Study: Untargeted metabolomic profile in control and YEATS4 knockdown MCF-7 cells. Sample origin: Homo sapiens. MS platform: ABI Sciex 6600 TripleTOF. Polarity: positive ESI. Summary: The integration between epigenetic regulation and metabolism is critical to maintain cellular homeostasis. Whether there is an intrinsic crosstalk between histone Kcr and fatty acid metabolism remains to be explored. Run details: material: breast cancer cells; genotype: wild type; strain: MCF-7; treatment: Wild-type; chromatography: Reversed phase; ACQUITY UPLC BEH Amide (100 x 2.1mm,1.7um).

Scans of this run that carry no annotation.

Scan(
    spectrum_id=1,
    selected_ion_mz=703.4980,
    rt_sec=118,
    mz=[184.083, 185.083, 507.477, 530.275, 562.515, 648.497],
    intensity=[100, 13, 4, 4, 11, 4]
)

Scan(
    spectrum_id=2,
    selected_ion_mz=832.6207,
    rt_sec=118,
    mz=[184.079, 784.605, 802.647, 832.624],
    intensity=[56, 5, 8, 100]
)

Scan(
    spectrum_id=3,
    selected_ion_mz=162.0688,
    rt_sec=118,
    mz=[43.978, 45.035, 53.039, 80.056, 98.064, 106.067, 107.059, 117.053, 120.047, 134.079, 135.057, 142.843, 145.036, 162.072],
    intensity=[21, 21, 25, 25, 25, 25, 25, 25, 25, 100, 25, 25, 25, 50]
)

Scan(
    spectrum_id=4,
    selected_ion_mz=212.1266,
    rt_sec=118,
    mz=[45.034, 54.990, 69.036, 70.071, 77.038, 92.056, 94.068, 103.963, 105.045, 108.015, 119.065, 143.068, 195.104, 212.128],
    intensity=[20, 7, 7, 13, 13, 7, 60, 7, 7, 7, 100, 13, 20, 13]
)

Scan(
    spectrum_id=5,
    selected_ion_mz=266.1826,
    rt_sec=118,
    mz=[44.918, 47.950, 57.034, 58.954, 68.102, 77.038, 78.986, 83.047, 87.048, 91.889, 95.083, 100.077, 136.065, 212.104],
    intensity=[10, 10, 10, 10, 10, 10, 10, 10, 10, 10, 10, 30, 100, 20]
)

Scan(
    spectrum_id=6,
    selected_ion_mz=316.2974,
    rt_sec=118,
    mz=[60.047, 67.056, 73.034, 81.067, 82.071, 83.092, 97.102, 158.082, 235.136, 250.260, 256.108, 257.123, 260.247, 280.267],
    intensity=[100, 60, 20, 20, 20, 20, 40, 40, 40, 40, 40, 40, 40, 40]
)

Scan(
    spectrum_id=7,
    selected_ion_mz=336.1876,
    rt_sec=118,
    mz=[60.033, 77.038, 79.060, 87.024, 95.089, 98.927, 99.057, 103.055, 105.072, 106.009, 160.048, 232.120, 237.086, 336.186],
    intensity=[2, 2, 5, 2, 2, 2, 2, 7, 56, 2, 5, 9, 5, 100]
)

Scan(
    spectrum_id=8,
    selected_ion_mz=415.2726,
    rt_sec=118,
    mz=[70.067, 86.097, 105.077, 116.072, 134.084, 136.064, 141.106, 144.070, 169.105, 229.155, 247.179, 282.188, 300.208, 415.275],
    intensity=[40, 30, 5, 5, 30, 5, 62, 5, 100, 12, 12, 17, 7, 7]
)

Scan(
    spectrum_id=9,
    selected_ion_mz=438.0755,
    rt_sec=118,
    mz=[86.100, 116.079, 122.141, 124.903, 134.086, 139.034, 141.108, 169.105, 174.092, 181.067, 192.812, 229.153, 282.198, 438.070],
    intensity=[16, 8, 8, 8, 8, 32, 16, 24, 8, 8, 8, 8, 16, 100]
)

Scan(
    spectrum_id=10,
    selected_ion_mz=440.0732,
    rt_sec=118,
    mz=[59.917, 82.982, 102.049, 121.106, 131.869, 139.037, 141.033, 177.215, 243.010, 270.841, 280.209, 313.835, 438.076, 440.072],
    intensity=[8, 8, 8, 16, 8, 16, 8, 8, 16, 8, 8, 16, 32, 100]
)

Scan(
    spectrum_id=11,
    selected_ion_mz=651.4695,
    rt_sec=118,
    mz=[184.081, 185.081, 440.066],
    intensity=[100, 25, 8]
)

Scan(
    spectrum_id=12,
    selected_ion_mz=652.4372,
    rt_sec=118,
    mz=[89.062, 133.093, 177.120, 184.077, 185.083, 186.083, 221.142, 441.279, 635.408],
    intensity=[8, 8, 8, 100, 19, 8, 8, 8, 8]
)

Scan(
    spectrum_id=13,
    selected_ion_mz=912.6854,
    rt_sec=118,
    mz=[164.817, 184.083, 221.891, 260.217, 276.705, 382.685, 480.135, 605.431, 624.645, 667.455, 686.329, 741.426, 782.622, 800.633],
    intensity=[11, 100, 11, 11, 11, 11, 11, 11, 11, 11, 11, 11, 32, 80]
)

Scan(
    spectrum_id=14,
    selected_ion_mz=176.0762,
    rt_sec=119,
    mz=[44.918, 55.899, 66.886, 68.021, 70.031, 72.087, 73.905, 75.926, 93.866, 95.071, 103.057, 130.072, 131.081, 133.051],
    intensity=[20, 20, 20, 20, 20, 40, 20, 20, 20, 20, 40, 60, 40, 100]
)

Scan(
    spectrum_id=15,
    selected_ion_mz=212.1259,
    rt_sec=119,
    mz=[45.035, 51.025, 53.042, 65.039, 68.944, 70.065, 73.028, 74.877, 77.040, 81.051, 92.056, 94.068, 119.062, 195.104],
    intensity=[19, 6, 6, 6, 6, 6, 6, 6, 26, 6, 13, 56, 100, 43]
)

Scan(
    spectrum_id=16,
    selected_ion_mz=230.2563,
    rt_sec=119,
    mz=[41.039, 43.054, 44.050, 56.047, 57.074, 58.068, 59.033, 61.039, 67.933, 69.071, 76.063, 170.075, 171.058, 230.256],
    intensity=[40, 40, 40, 20, 20, 100, 20, 20, 20, 40, 20, 40, 40, 60]
)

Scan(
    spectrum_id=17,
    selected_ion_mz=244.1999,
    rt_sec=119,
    mz=[55.056, 57.071, 69.071, 71.089, 81.070, 83.087, 93.070, 95.089, 97.104, 107.087, 121.104, 130.067, 163.151, 180.182],
    intensity=[42, 42, 46, 25, 62, 100, 41, 57, 61, 41, 32, 26, 31, 36]
)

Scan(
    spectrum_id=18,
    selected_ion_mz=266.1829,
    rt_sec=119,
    mz=[59.051, 78.986, 81.072, 83.087, 87.045, 95.089, 100.075, 107.087, 128.111, 135.126, 136.065, 163.149, 196.968, 223.977],
    intensity=[18, 18, 26, 18, 35, 18, 18, 18, 18, 18, 100, 18, 18, 18]
)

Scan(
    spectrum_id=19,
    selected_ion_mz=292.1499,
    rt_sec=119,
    mz=[45.033, 70.068, 73.031, 84.084, 85.029, 97.030, 102.967, 109.033, 112.075, 114.095, 130.091, 172.104, 232.133, 256.128],
    intensity=[25, 75, 25, 25, 25, 25, 25, 50, 100, 25, 75, 50, 50, 75]
)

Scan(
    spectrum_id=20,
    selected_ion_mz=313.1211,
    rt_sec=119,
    mz=[46.943, 47.988, 52.986, 54.022, 57.037, 62.962, 71.081, 85.104, 91.056, 103.025, 120.084, 123.126, 136.064, 149.027],
    intensity=[5, 5, 5, 5, 11, 5, 5, 11, 11, 16, 11, 11, 100, 16]
)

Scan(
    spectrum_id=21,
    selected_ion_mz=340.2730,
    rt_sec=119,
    mz=[55.057, 72.089, 79.056, 83.090, 93.076, 96.087, 114.093, 136.064, 192.140, 209.171, 227.187, 281.259, 282.151, 322.256],
    intensity=[9, 9, 9, 9, 9, 38, 28, 38, 19, 100, 28, 47, 19, 71]
)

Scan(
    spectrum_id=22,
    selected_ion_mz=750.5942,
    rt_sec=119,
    mz=[86.097, 104.109, 184.079, 185.087, 322.259, 496.360, 609.519, 691.441, 732.571, 750.596],
    intensity=[5, 5, 100, 5, 5, 7, 5, 5, 7, 88]
)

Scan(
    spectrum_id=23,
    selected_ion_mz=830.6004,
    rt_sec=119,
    mz=[147.974, 155.800, 184.077, 245.217, 562.005, 575.529, 647.531, 732.575, 740.592, 750.589, 751.047, 771.524, 812.600, 830.602],
    intensity=[2, 2, 37, 4, 4, 4, 4, 4, 4, 21, 4, 9, 4, 100]
)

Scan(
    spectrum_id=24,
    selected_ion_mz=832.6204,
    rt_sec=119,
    mz=[184.079, 830.594, 832.624],
    intensity=[57, 6, 100]
)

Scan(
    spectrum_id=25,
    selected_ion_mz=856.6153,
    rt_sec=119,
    mz=[50.977, 84.109, 125.002, 184.081, 198.834, 228.770, 771.563, 780.588, 797.503, 798.627, 820.499, 832.616, 838.560, 856.627],
    intensity=[4, 4, 4, 57, 9, 4, 9, 9, 9, 9, 9, 100, 9, 95]
)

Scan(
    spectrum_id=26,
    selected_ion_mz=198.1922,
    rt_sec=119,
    mz=[44.050, 54.987, 70.034, 80.042, 84.085, 95.057, 97.049, 98.976, 107.052, 108.032, 137.876, 149.007, 150.134, 153.022],
    intensity=[100, 100, 100, 100, 100, 100, 100, 100, 100, 100, 100, 100, 100, 100]
)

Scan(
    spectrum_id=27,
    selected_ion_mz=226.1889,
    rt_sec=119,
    mz=[41.040, 43.058, 55.056, 57.071, 67.055, 69.071, 79.055, 81.072, 83.087, 93.069, 95.089, 96.084, 97.106, 107.087],
    intensity=[42, 42, 70, 70, 42, 70, 56, 42, 100, 42, 56, 42, 42, 56]
)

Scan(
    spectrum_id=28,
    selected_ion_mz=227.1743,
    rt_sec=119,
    mz=[41.041, 55.060, 56.057, 67.052, 69.070, 77.019, 79.056, 81.072, 83.068, 87.052, 93.058, 107.091, 109.103, 182.079],
    intensity=[33, 33, 67, 67, 100, 33, 67, 67, 33, 33, 33, 67, 67, 67]
)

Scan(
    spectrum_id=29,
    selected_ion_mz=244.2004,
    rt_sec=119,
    mz=[55.055, 57.071, 67.056, 69.071, 81.070, 83.087, 93.070, 95.088, 97.103, 107.091, 121.106, 130.067, 163.156, 180.182],
    intensity=[48, 47, 45, 46, 74, 100, 29, 70, 70, 32, 27, 24, 24, 58]
)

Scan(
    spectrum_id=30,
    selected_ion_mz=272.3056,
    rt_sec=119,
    mz=[44.052, 70.067, 75.028, 79.053, 81.072, 86.061, 93.074, 95.090, 104.073, 107.090, 109.102, 114.089, 175.107, 272.304],
    intensity=[24, 86, 24, 24, 24, 16, 100, 16, 16, 39, 16, 16, 16, 24]
)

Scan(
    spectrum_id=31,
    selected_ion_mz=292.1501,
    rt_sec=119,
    mz=[55.016, 70.070, 84.080, 85.031, 97.027, 112.080, 121.029, 130.090, 145.053, 172.100, 214.108, 232.130, 256.133, 274.140],
    intensity=[25, 50, 50, 50, 50, 100, 50, 75, 50, 50, 50, 75, 75, 50]
)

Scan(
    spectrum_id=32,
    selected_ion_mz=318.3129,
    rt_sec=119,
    mz=[46.072, 55.017, 56.055, 57.070, 60.048, 67.054, 81.073, 87.102, 91.060, 119.088, 147.088, 148.089, 226.220, 264.278],
    intensity=[15, 15, 15, 15, 75, 30, 30, 30, 60, 30, 45, 30, 100, 30]
)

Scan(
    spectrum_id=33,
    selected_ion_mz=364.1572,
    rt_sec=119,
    mz=[48.933, 70.068, 78.978, 85.065, 104.061, 114.062, 121.104, 125.042, 135.085, 147.091, 152.091, 153.102, 181.096, 215.946],
    intensity=[50, 100, 50, 50, 50, 50, 50, 50, 100, 50, 50, 50, 100, 100]
)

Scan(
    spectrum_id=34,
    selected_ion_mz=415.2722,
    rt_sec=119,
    mz=[70.067, 86.099, 134.084, 141.108, 157.138, 169.101, 185.131, 187.148, 196.114, 229.157, 247.175, 282.191, 300.199, 397.258],
    intensity=[48, 13, 22, 32, 10, 100, 6, 4, 4, 14, 16, 13, 8, 4]
)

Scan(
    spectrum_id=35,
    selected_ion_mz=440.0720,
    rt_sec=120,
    mz=[86.099, 98.968, 116.047, 134.091, 139.037, 141.108, 168.068, 169.103, 171.130, 181.226, 196.010, 197.961, 226.022, 247.180],
    intensity=[33, 33, 33, 33, 33, 33, 33, 67, 33, 33, 33, 33, 33, 100]
)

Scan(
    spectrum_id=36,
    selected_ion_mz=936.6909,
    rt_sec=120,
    mz=[154.947, 165.922, 178.165, 184.079, 185.135, 197.232, 203.905, 210.886, 241.110, 244.766, 253.311, 441.536, 650.496, 918.641],
    intensity=[8, 8, 8, 100, 8, 8, 8, 8, 8, 8, 8, 16, 57, 16]
)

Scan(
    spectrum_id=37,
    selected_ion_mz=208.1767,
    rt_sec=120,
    mz=[43.944, 59.032, 60.051, 64.991, 70.069, 72.038, 75.047, 81.069, 84.052, 123.072, 178.129, 192.153, 193.154, 208.174],
    intensity=[7, 7, 7, 7, 7, 7, 7, 7, 7, 14, 14, 14, 48, 100]
)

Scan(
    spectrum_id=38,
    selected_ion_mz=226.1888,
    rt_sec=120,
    mz=[41.041, 43.056, 55.056, 57.071, 67.055, 69.073, 72.046, 77.043, 79.057, 81.073, 83.088, 95.089, 97.103, 121.104],
    intensity=[43, 32, 89, 60, 32, 54, 43, 32, 43, 43, 100, 43, 32, 43]
)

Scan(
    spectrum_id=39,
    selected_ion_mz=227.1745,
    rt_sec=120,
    mz=[55.054, 56.059, 60.045, 68.049, 69.073, 70.069, 71.085, 79.055, 81.070, 83.087, 86.062, 96.048, 105.079, 181.107],
    intensity=[67, 33, 33, 67, 67, 67, 67, 67, 67, 100, 67, 67, 67, 67]
)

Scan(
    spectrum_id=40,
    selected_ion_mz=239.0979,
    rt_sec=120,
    mz=[58.055, 76.057, 80.101, 82.030, 89.033, 98.040, 102.036, 118.086, 122.037, 123.083, 126.046, 134.126, 136.083, 164.138],
    intensity=[100, 100, 100, 100, 100, 100, 100, 100, 100, 100, 100, 100, 100, 100]
)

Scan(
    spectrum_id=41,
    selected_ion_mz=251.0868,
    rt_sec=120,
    mz=[59.051, 67.018, 94.043, 137.049, 196.977, 223.987],
    intensity=[7, 7, 5, 100, 5, 21]
)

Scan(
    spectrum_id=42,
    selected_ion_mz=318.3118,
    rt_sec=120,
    mz=[40.013, 44.057, 58.066, 60.043, 61.029, 61.934, 91.056, 95.089, 97.912, 120.095, 137.049, 148.090, 226.220, 282.287],
    intensity=[16, 16, 31, 47, 16, 16, 100, 16, 16, 31, 31, 31, 78, 47]
)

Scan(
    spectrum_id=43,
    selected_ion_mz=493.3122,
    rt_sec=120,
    mz=[95.089, 109.083, 134.855, 135.121, 149.139, 153.924, 155.019, 164.001, 210.983, 319.907, 339.306, 385.094, 475.162, 475.303],
    intensity=[22, 22, 11, 22, 11, 11, 45, 11, 22, 22, 100, 33, 22, 33]
)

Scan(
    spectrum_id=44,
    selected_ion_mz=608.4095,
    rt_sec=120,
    mz=[46.069, 69.934, 89.063, 109.076, 121.021, 133.090, 177.116, 184.077, 265.176, 309.207, 331.108, 339.303, 342.724, 591.371],
    intensity=[25, 50, 75, 50, 25, 50, 100, 50, 50, 50, 50, 50, 50, 75]
)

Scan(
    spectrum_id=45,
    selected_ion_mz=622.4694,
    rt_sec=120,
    mz=[89.062, 118.923, 123.142, 142.135, 151.942, 156.971, 184.081, 185.089, 185.774, 186.900, 190.098, 273.272, 599.681, 622.477],
    intensity=[15, 7, 7, 7, 7, 7, 100, 7, 7, 7, 7, 15, 15, 45]
)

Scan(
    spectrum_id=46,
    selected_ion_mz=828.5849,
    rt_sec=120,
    mz=[151.169, 184.077, 184.860, 185.908, 220.194, 236.113, 237.919, 266.939, 622.400, 645.505, 720.638, 769.519, 810.554, 828.582],
    intensity=[3, 20, 3, 3, 3, 3, 3, 3, 6, 6, 6, 10, 6, 100]
)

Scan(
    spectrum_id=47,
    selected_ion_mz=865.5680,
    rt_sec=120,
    mz=[145.843, 158.829, 184.081, 185.091, 187.826, 218.926, 352.967, 407.023, 726.517, 769.496, 780.568, 806.538, 828.594, 850.801],
    intensity=[11, 11, 100, 11, 11, 11, 22, 22, 22, 22, 90, 22, 80, 22]
)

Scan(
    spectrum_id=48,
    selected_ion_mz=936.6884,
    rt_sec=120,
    mz=[142.101, 149.845, 184.083, 205.178, 214.260, 259.916, 282.902, 284.130, 780.580, 806.510, 865.659, 877.609, 892.648, 936.687],
    intensity=[3, 3, 16, 3, 3, 3, 3, 3, 13, 7, 16, 7, 7, 100]
)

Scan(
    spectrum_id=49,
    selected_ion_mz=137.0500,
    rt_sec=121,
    mz=[43.015, 43.912, 45.995, 68.025, 82.049, 83.026, 92.033, 93.057, 94.065, 95.037, 110.035, 119.045, 120.036, 122.060],
    intensity=[10, 10, 10, 12, 12, 12, 12, 12, 35, 12, 24, 12, 100, 12]
)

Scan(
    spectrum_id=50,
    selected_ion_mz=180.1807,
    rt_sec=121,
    mz=[43.017, 45.035, 57.070, 67.055, 68.027, 77.040, 79.057, 81.069, 84.082, 89.059, 95.038, 97.994, 107.052, 112.062],
    intensity=[29, 100, 58, 29, 29, 29, 29, 29, 29, 29, 29, 44, 87, 44]
)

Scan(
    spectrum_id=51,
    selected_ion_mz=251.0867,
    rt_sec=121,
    mz=[59.052, 137.049, 223.985],
    intensity=[5, 100, 6]
)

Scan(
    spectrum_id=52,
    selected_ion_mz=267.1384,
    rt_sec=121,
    mz=[43.019, 59.049, 81.044, 92.051, 98.984, 122.074, 123.084, 124.087, 137.049, 139.102, 151.102, 209.142, 237.140, 239.152],
    intensity=[16, 16, 45, 16, 52, 100, 61, 40, 24, 24, 24, 40, 24, 32]
)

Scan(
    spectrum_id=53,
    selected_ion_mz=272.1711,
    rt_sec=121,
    mz=[43.018, 53.083, 57.069, 58.063, 62.042, 70.067, 71.051, 75.028, 81.094, 81.951, 93.074, 133.103, 141.110, 166.052],
    intensity=[19, 10, 10, 10, 10, 100, 10, 38, 10, 10, 58, 29, 19, 19]
)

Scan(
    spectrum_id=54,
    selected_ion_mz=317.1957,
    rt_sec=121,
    mz=[44.052, 74.063, 86.103, 104.078, 115.087, 119.091, 125.044, 143.085, 147.086, 150.065, 175.111, 226.186, 248.055, 271.123],
    intensity=[26, 26, 26, 26, 26, 39, 26, 39, 100, 26, 26, 26, 26, 26]
)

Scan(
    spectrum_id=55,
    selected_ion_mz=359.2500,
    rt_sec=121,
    mz=[51.973, 83.087, 149.137, 175.094, 209.197, 238.227, 255.187, 269.111, 279.184, 288.121, 296.216, 314.226, 342.219, 359.252],
    intensity=[20, 40, 40, 40, 40, 100, 40, 40, 40, 40, 80, 40, 80, 40]
)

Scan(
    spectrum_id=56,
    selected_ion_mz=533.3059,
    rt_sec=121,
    mz=[67.959, 131.073, 143.021, 144.024, 145.126, 165.992, 177.024, 195.010, 204.992, 209.185, 213.136, 317.000, 339.288, 515.302],
    intensity=[33, 33, 100, 33, 33, 33, 33, 100, 33, 33, 33, 67, 67, 67]
)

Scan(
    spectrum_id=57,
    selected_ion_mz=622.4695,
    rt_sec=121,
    mz=[64.907, 125.957, 127.129, 172.863, 184.083, 187.837, 195.004, 269.176, 294.834, 306.202, 533.315, 596.073, 608.961, 622.470],
    intensity=[12, 12, 12, 12, 100, 12, 12, 12, 12, 24, 24, 24, 24, 36]
)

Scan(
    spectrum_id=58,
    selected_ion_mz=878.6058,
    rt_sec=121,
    mz=[43.010, 78.041, 86.105, 113.136, 134.115, 146.120, 184.075, 577.550, 613.446, 754.575, 780.611, 782.603, 819.509, 878.616],
    intensity=[2, 2, 2, 2, 2, 2, 16, 5, 5, 5, 5, 5, 5, 100]
)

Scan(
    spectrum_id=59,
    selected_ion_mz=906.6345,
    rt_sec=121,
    mz=[59.892, 73.983, 158.827, 174.088, 178.974, 184.081, 225.895, 287.794, 307.295, 780.607, 782.583, 847.545, 878.612, 906.643],
    intensity=[6, 6, 6, 6, 6, 18, 6, 12, 12, 12, 18, 18, 34, 100]
)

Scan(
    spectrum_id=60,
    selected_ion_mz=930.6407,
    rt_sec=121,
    mz=[85.015, 123.017, 184.081, 197.935, 262.064, 310.842, 339.803, 347.389, 348.264, 390.039, 457.122, 906.622, 910.426, 930.636],
    intensity=[11, 11, 11, 11, 11, 11, 11, 11, 11, 11, 11, 43, 21, 100]
)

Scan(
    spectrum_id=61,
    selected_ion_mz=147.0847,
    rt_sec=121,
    mz=[64.932, 65.039, 74.069, 81.906, 84.047, 91.057, 92.055, 103.059, 105.956, 118.061, 119.076, 129.050, 130.055, 133.962],
    intensity=[60, 60, 20, 20, 100, 20, 20, 20, 20, 20, 20, 20, 20, 40]
)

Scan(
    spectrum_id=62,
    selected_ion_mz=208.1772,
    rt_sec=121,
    mz=[41.041, 55.054, 56.049, 59.051, 74.065, 75.047, 76.013, 81.072, 97.071, 123.075, 142.093, 192.145, 193.154, 208.174],
    intensity=[3, 3, 3, 12, 3, 6, 3, 6, 3, 6, 6, 14, 63, 100]
)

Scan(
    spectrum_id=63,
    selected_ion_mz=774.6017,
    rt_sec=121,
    mz=[184.079, 185.076, 650.478, 756.600, 774.611],
    intensity=[100, 4, 5, 53, 92]
)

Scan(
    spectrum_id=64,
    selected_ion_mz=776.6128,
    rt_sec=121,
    mz=[184.079, 756.580, 758.592, 774.623, 776.608],
    intensity=[56, 7, 11, 10, 100]
)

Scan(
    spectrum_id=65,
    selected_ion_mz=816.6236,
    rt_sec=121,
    mz=[184.079, 504.357, 635.525, 726.547, 758.607, 776.604, 798.555],
    intensity=[47, 5, 5, 5, 9, 100, 7]
)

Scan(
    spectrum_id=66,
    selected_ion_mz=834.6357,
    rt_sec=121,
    mz=[184.079, 185.082, 816.631, 834.637],
    intensity=[35, 3, 1, 100]
)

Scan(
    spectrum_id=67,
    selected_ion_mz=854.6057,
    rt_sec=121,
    mz=[184.079, 795.532, 834.621, 854.609],
    intensity=[52, 4, 39, 100]
)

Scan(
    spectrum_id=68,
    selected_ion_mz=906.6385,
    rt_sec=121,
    mz=[54.922, 134.971, 156.099, 171.150, 173.118, 184.083, 189.925, 239.757, 501.719, 795.500, 808.611, 847.541, 854.601, 906.639],
    intensity=[3, 3, 3, 3, 3, 13, 3, 6, 6, 6, 6, 9, 68, 100]
)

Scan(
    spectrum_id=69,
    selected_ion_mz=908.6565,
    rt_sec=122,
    mz=[184.079, 185.240, 217.853, 226.110, 252.212, 264.303, 275.962, 283.990, 476.358, 744.506, 782.596, 784.598, 906.643, 908.654],
    intensity=[24, 1, 1, 1, 1, 1, 1, 1, 2, 2, 2, 2, 10, 100]
)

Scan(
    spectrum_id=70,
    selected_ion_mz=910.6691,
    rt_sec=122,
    mz=[86.100, 184.079, 185.076, 262.062, 587.584, 908.663, 910.659],
    intensity=[2, 34, 4, 2, 2, 23, 100]
)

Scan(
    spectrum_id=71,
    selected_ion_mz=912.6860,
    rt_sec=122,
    mz=[41.929, 116.869, 154.103, 164.964, 184.083, 185.082, 196.048, 209.938, 230.116, 235.750, 348.928, 587.199, 910.651, 912.687],
    intensity=[2, 2, 2, 2, 29, 2, 2, 2, 2, 2, 3, 3, 26, 100]
)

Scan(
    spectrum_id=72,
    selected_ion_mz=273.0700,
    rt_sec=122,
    mz=[55.056, 57.965, 58.073, 62.904, 70.070, 73.067, 75.031, 98.068, 118.075, 126.049, 173.055, 186.185, 193.090, 196.849],
    intensity=[100, 100, 100, 100, 100, 100, 100, 100, 100, 100, 100, 100, 100, 100]
)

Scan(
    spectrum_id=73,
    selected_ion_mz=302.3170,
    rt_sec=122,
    mz=[55.054, 57.073, 60.045, 67.061, 72.046, 77.031, 81.069, 83.090, 91.026, 93.894, 95.089, 101.021, 254.301, 266.246],
    intensity=[67, 33, 100, 33, 33, 33, 33, 67, 33, 33, 67, 33, 67, 67]
)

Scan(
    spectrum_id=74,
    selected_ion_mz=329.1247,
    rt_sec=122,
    mz=[98.986, 148.116, 185.145, 238.087],
    intensity=[100, 6, 6, 6]
)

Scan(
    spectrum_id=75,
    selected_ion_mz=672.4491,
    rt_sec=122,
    mz=[45.957, 80.970, 98.985, 120.098, 125.006, 136.903, 146.984, 171.922, 184.081, 208.892, 225.863, 273.038, 276.831, 613.415],
    intensity=[33, 33, 67, 33, 33, 33, 33, 33, 100, 33, 33, 33, 33, 67]
)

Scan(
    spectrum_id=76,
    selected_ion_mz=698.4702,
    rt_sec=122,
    mz=[72.032, 133.093, 181.921, 184.085, 198.145, 221.096, 260.166, 290.826, 295.105, 315.052, 333.989, 369.149, 395.123, 639.379],
    intensity=[20, 20, 20, 100, 20, 40, 20, 20, 20, 20, 20, 20, 20, 60]
)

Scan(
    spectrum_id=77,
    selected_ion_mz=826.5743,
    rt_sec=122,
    mz=[86.099, 184.081, 191.196, 206.917, 234.012, 246.133, 256.157, 300.774, 301.064, 698.484, 728.537, 741.553, 767.513, 768.541],
    intensity=[25, 100, 25, 25, 25, 25, 25, 25, 25, 100, 50, 50, 75, 50]
)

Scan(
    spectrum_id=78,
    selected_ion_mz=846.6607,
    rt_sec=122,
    mz=[86.094, 134.084, 146.026, 184.081, 186.020, 187.822, 194.087, 209.822, 217.100, 224.838, 663.536, 700.507, 787.502, 826.569],
    intensity=[14, 14, 14, 100, 14, 14, 14, 14, 14, 14, 28, 28, 41, 69]
)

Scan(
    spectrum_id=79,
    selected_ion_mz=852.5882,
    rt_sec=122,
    mz=[52.925, 81.049, 86.099, 86.985, 155.071, 156.013, 184.077, 616.565, 754.579, 787.470, 793.520, 834.544, 846.633, 852.597],
    intensity=[3, 3, 5, 3, 3, 3, 60, 5, 8, 5, 8, 5, 14, 100]
)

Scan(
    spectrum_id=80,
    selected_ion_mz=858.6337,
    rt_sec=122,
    mz=[78.005, 86.099, 87.099, 184.075, 185.082, 186.079, 244.995, 262.066, 304.015, 322.070, 675.558, 840.604, 852.585, 858.628],
    intensity=[1, 1, 1, 30, 3, 1, 3, 3, 1, 1, 3, 3, 12, 100]
)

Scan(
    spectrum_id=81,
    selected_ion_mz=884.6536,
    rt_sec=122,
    mz=[184.079, 858.624, 884.655],
    intensity=[28, 4, 100]
)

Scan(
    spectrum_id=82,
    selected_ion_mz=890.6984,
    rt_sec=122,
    mz=[184.079, 884.651, 890.701],
    intensity=[30, 100, 46]
)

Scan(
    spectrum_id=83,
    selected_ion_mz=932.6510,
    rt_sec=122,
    mz=[46.973, 108.108, 147.064, 179.957, 184.075, 193.191, 247.827, 289.279, 455.969, 574.841, 832.625, 847.574, 890.705, 932.640],
    intensity=[8, 8, 8, 8, 8, 8, 8, 8, 17, 17, 17, 17, 100, 45]
)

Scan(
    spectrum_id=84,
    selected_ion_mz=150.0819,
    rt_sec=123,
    mz=[41.038, 53.040, 56.052, 57.046, 61.013, 65.041, 66.043, 67.058, 70.068, 77.046, 78.036, 93.064, 94.069, 122.062],
    intensity=[12, 24, 24, 24, 12, 36, 24, 59, 12, 12, 12, 24, 100, 24]
)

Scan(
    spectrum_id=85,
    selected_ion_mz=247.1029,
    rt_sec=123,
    mz=[67.056, 92.025, 93.046, 119.039, 130.072, 136.064, 146.062, 152.956, 154.079, 161.134, 162.070, 163.007, 172.086, 181.100],
    intensity=[6, 6, 6, 12, 6, 100, 6, 6, 6, 6, 6, 6, 6, 6]
)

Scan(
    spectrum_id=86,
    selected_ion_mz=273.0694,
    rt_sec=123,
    mz=[42.015, 75.032, 98.042, 98.978, 103.061, 104.074, 108.089, 113.120, 124.053, 125.082, 126.936, 136.072, 152.071, 194.050],
    intensity=[50, 50, 50, 50, 50, 50, 50, 50, 50, 50, 50, 50, 50, 100]
)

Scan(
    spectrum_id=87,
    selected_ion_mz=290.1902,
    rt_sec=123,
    mz=[41.040, 43.018, 56.050, 57.070, 58.068, 60.046, 71.090, 74.059, 88.077, 107.851, 109.101, 118.091, 122.085, 242.255],
    intensity=[6, 13, 13, 13, 13, 6, 13, 19, 31, 13, 13, 13, 13, 100]
)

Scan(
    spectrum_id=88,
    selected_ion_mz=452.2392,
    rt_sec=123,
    mz=[56.052, 74.067, 76.919, 86.099, 103.060, 104.059, 117.076, 120.084, 136.067, 146.069, 174.064, 233.172, 242.260, 279.175],
    intensity=[4, 4, 4, 9, 4, 9, 4, 100, 13, 26, 9, 9, 13, 22]
)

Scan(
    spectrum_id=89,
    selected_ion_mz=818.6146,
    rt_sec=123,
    mz=[86.100, 184.077, 361.275, 558.915, 677.558, 737.483, 759.467, 796.591, 800.603],
    intensity=[8, 100, 6, 6, 14, 14, 8, 45, 6]
)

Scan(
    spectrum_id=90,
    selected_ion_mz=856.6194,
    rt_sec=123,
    mz=[104.111, 184.083, 185.086, 425.481, 673.533, 701.586, 752.369, 754.572, 771.580, 797.536, 820.528, 838.585, 842.611, 856.620],
    intensity=[2, 35, 2, 2, 3, 5, 2, 2, 2, 4, 2, 3, 4, 100]
)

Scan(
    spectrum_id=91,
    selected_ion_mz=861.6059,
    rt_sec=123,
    mz=[184.079, 185.084, 673.570, 797.552, 856.620],
    intensity=[100, 19, 5, 5, 45]
)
